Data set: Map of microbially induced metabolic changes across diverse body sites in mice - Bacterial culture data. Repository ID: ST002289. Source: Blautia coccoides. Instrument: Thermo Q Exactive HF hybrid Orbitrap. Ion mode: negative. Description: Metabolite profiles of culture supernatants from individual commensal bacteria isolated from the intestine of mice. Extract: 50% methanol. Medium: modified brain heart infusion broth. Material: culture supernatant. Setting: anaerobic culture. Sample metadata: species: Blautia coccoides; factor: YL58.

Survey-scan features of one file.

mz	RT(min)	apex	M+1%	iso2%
194.905	1.00	2.1e4	-	-
115.897	1.00	2.1e4	-	-
197.021	1.00	1.9e4	-	-
232.931	1.02	3.7e4	-	-
209.066	1.02	1.5e4	-	-
273.977	1.02	1.3e4	-	-
157.870	1.02	1.3e4	-	-
188.941	1.02	1.1e4	-	-
100.952	1.03	3.1e4	-	-
61.988	1.04	5.5e4	-	-
251.076	1.04	1.7e4	-	-
118.926	1.04	1.3e4	-	-
173.828	1.04	1.3e4	-	-
169.833	1.05	9.9e4	-	-
143.951	1.05	7.3e4	-	-
203.001	1.05	7.2e4	6	4
243.967	1.05	6.7e4	6	-
186.954	1.05	4.2e4	-	-
169.834	1.05	3.8e4	-	-
118.004	1.05	3.6e4	-	-
100.914	1.05	3.2e4	-	-
157.930	1.05	2.4e4	-	-
115.897	1.05	2.2e4	-	-
288.873	1.05	1.9e4	20	-
110.998	1.05	1.5e4	-	-
144.890	1.05	1.3e4	-	-
134.864	1.06	7.3e4	-	-
201.037	1.06	3.4e4	-	-
171.831	1.06	3.4e4	-	-
136.862	1.06	2.9e4	-	-
356.861	1.06	2.6e4	30	-
157.871	1.06	2.0e4	-	-
232.934	1.06	1.3e4	-	-
152.961	1.06	1.1e4	-	-
134.865	1.08	5.2e4	-	-
155.873	1.08	5.1e4	-	-
172.946	1.08	2.7e4	-	-
151.947	1.08	1.7e4	-	-
112.016	1.09	1.7e4	-	-
359.032	1.09	1.7e4	19	-
136.861	1.09	1.1e4	-	-
142.087	1.10	5.0e4	7	-
100.926	1.10	1.7e4	-	-
290.175	1.10	1.3e4	31	-
73.029	1.10	1.1e4	-	-
94.004	1.11	7.1e4	-	-
83.025	1.11	2.3e4	-	-
115.040	1.11	1.6e4	-	-
179.055	1.13	5.2e4	8	-
146.927	1.13	2.0e4	-	-
110.998	1.13	1.5e4	-	-
186.113	1.14	3.0e4	11	-
428.184	1.14	2.9e4	22	-
90.009	1.15	5.2e4	-	-
83.025	1.16	4.0e4	-	-
102.985	1.16	3.6e4	-	-
87.045	1.16	1.2e4	-	-
84.009	1.18	3.1e4	-	-
143.034	1.18	3.0e4	-	-
100.926	1.18	2.0e4	-	-
100.926	1.20	2.2e4	-	-
131.034	1.22	6.7e4	-	-
143.034	1.22	5.7e4	5	-
232.081	1.23	1.6e4	-	-
269.044	1.24	2.3e4	16	-
100.926	1.25	2.0e4	-	-
219.032	1.27	2.2e4	-	-
262.143	1.27	2.0e4	19	-
83.025	1.28	5.4e4	-	-
111.008	1.30	1.6e4	-	-
210.933	1.30	1.2e4	-	-
212.038	1.32	1.6e4	-	-
144.996	1.32	1.5e4	-	-
111.045	1.32	1.4e4	-	-
244.920	1.32	1.4e4	-	-
310.840	1.33	1.9e4	-	-
255.790	1.33	1.0e4	-	-
328.808	1.34	4.1e4	29	11
108.045	1.34	1.9e4	-	-
163.897	1.34	1.3e4	-	-
253.793	1.34	1.3e4	-	-
212.092	1.34	1.2e4	-	-
254.009	1.34	1.1e4	-	-
186.022	1.35	1.0e5	6	4
142.032	1.35	9.2e4	5	4
173.925	1.35	4.8e4	-	-
142.087	1.35	4.1e4	-	-
141.019	1.35	1.9e4	-	-
187.080	1.35	1.4e4	-	-
129.936	1.40	1.2e4	-	-
125.060	1.42	1.2e4	-	-
100.926	1.43	1.9e4	-	-
84.009	1.44	3.9e4	-	-
344.123	1.44	2.6e4	22	-
172.061	1.44	2.0e4	-	-
218.084	1.44	2.0e4	11	-
212.936	1.44	1.5e4	-	-
202.907	1.44	1.5e4	-	-
245.848	1.44	1.1e4	-	-
128.959	1.46	3.1e4	-	-
287.087	1.46	2.2e4	-	-
138.019	1.46	1.3e4	-	-
114.055	1.47	6.8e4	5	-
244.847	1.47	4.8e4	-	-
235.819	1.47	2.2e4	-	-
184.006	1.47	1.1e4	-	-
259.107	1.48	3.3e4	17	-
234.112	1.49	3.3e4	15	-
163.060	1.49	1.0e4	-	-
154.050	1.51	3.8e4	8	-
218.048	1.52	4.6e4	-	-
84.009	1.53	7.6e4	-	-
100.926	1.53	1.7e4	-	-
253.049	1.54	5.7e4	14	-
305.113	1.54	1.3e4	-	-
333.109	1.56	4.5e4	19	33
382.149	1.56	2.9e4	24	-
238.107	1.56	2.6e4	17	-
241.107	1.56	1.7e4	-	-
221.044	1.56	1.6e4	-	-
382.196	1.56	1.5e4	24	-
130.050	1.56	1.3e4	-	-
246.846	1.56	1.2e4	-	-
306.093	1.57	3.4e4	13	-
75.008	1.57	1.6e4	-	-
84.990	1.57	1.1e4	-	-
117.924	1.58	3.5e4	-	-
139.944	1.58	2.2e4	-	-
115.897	1.59	2.7e4	-	-
146.927	1.59	2.6e4	-	-
100.926	1.59	1.9e4	-	-
257.113	1.59	1.4e4	-	-
234.076	1.61	3.2e4	14	-
173.962	1.61	2.9e4	-	-
115.943	1.61	2.8e4	-	-
83.025	1.62	5.3e4	-	-
100.914	1.62	2.9e4	-	-
87.045	1.63	1.1e5	4	-
237.978	1.63	3.7e4	-	-
100.952	1.63	3.4e4	-	-
115.897	1.63	2.5e4	-	-
269.916	1.63	1.9e4	-	-
468.131	1.65	2.4e4	23	-
100.926	1.65	1.7e4	-	-
281.123	1.66	1.8e4	15	-
241.118	1.67	9.4e4	11	-
184.097	1.67	8.1e4	8	-
144.066	1.67	3.4e4	-	-
93.009	1.67	3.2e4	-	-
184.061	1.67	2.9e4	-	-
202.107	1.67	2.9e4	13	-
117.042	1.67	2.2e4	-	-
116.035	1.67	1.8e4	-	-
309.999	1.67	1.6e4	-	-
257.149	1.67	1.4e4	-	-
184.933	1.67	1.2e4	-	-
172.007	1.68	7.6e4	6	4
470.146	1.68	1.5e4	32	-
100.914	1.69	4.0e4	-	-
268.025	1.69	1.9e4	-	-
101.006	1.69	1.8e4	-	-
144.890	1.69	1.5e4	-	-
117.042	1.70	8.4e4	-	-
220.035	1.70	3.4e4	11	-
100.952	1.71	4.0e4	-	-
271.931	1.71	3.4e4	-	-
190.964	1.71	2.8e4	-	-
171.830	1.71	1.8e4	-	-
241.883	1.71	1.5e4	-	-
271.042	1.71	1.2e4	-	-
277.859	1.72	6.9e4	-	-
279.856	1.72	6.7e4	-	-
102.937	1.72	3.6e4	-	-
146.927	1.72	2.0e4	-	-
281.853	1.72	1.9e4	-	-
148.952	1.73	7.3e4	-	-
100.914	1.73	4.1e4	-	-
273.977	1.73	2.6e4	12	-
166.053	1.73	2.3e4	-	-
230.959	1.73	1.8e4	-	-
84.009	1.75	2.1e4	-	-
73.017	1.75	1.8e4	-	-
232.938	1.75	1.1e4	-	-
117.008	1.76	5.1e4	-	-
117.011	1.77	5.1e4	-	-
75.033	1.77	1.2e4	-	-
215.952	1.77	1.0e4	-	-
117.029	1.78	6.0e4	-	-
117.353	1.78	1.4e4	-	-
117.008	1.79	5.0e4	-	-
73.018	1.79	2.6e4	-	-
216.884	1.79	2.5e4	-	-
527.248	1.79	1.9e4	-	-
117.010	1.80	7.0e4	-	-
117.027	1.80	6.7e4	-	-
117.918	1.80	2.5e4	-	-
116.681	1.80	2.2e4	-	-
415.159	1.81	1.2e4	29	-
100.952	1.82	3.8e4	-	-
298.964	1.82	3.0e4	-	-
